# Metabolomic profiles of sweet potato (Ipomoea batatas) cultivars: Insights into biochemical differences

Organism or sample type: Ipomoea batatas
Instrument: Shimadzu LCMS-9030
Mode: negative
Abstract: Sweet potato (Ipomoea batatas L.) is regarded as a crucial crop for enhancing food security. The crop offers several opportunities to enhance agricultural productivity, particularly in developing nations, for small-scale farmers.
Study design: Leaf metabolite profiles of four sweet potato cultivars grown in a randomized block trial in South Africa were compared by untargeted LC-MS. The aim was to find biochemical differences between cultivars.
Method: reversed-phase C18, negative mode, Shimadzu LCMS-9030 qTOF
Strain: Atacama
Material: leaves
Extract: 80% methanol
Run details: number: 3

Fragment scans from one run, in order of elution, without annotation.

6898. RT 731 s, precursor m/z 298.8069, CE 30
126.9042 100

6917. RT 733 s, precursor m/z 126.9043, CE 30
126.9034 100

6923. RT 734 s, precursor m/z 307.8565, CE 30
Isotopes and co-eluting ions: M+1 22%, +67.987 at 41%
135.6525 100

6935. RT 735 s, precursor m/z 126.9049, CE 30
126.9049 100

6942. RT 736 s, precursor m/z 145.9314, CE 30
118.1266 100
133.0551 76

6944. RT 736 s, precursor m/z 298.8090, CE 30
126.9043 100

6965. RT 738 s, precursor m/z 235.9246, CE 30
101.9395 100

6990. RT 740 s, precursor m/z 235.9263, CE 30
101.9403 100
102.9489 87
208.6191 42

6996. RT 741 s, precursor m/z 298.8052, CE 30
126.9041 100
152.2903 12

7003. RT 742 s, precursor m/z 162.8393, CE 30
145.8909 100

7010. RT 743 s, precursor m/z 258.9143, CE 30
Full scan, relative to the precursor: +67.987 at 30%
102.9488 100

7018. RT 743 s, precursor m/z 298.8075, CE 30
126.9051 100

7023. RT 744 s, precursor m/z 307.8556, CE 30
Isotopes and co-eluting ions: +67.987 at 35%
129.8797 100

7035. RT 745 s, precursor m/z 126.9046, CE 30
126.9057 100

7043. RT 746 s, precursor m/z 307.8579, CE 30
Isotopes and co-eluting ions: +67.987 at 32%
129.8790 59
173.8717 100

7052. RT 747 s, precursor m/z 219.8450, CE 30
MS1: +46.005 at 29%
166.8646 100

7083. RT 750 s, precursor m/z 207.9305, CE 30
127.8705 100

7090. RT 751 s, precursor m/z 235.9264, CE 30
101.9400 100

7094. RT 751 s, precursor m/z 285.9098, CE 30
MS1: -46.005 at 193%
149.9074 100

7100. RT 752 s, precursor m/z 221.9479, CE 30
101.9411 100
175.8196 30

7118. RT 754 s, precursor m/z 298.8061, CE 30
126.9055 100

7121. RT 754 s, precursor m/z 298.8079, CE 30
126.9050 100

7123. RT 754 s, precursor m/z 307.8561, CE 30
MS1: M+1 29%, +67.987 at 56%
101.9397 100

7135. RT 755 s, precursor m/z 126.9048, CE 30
126.9041 100

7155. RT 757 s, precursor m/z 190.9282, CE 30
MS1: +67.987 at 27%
100.9325 83
102.9464 100

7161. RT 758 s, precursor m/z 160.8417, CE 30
107.2394 100

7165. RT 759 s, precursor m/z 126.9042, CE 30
126.9046 100

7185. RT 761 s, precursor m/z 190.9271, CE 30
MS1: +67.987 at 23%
100.9333 100

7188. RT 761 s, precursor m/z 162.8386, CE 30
135.0529 100

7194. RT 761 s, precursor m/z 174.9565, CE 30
134.5709 100
158.1410 88

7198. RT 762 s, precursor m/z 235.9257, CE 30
101.9400 100

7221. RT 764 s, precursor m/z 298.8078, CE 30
126.9042 100
162.3253 14

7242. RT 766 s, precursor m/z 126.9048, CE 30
126.9048 100

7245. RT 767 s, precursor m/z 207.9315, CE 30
101.9394 100

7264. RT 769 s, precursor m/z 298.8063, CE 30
126.9049 100

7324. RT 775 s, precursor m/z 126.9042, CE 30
126.9052 100

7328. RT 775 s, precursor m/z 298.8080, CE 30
126.9049 100

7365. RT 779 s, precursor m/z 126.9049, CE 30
126.9038 100
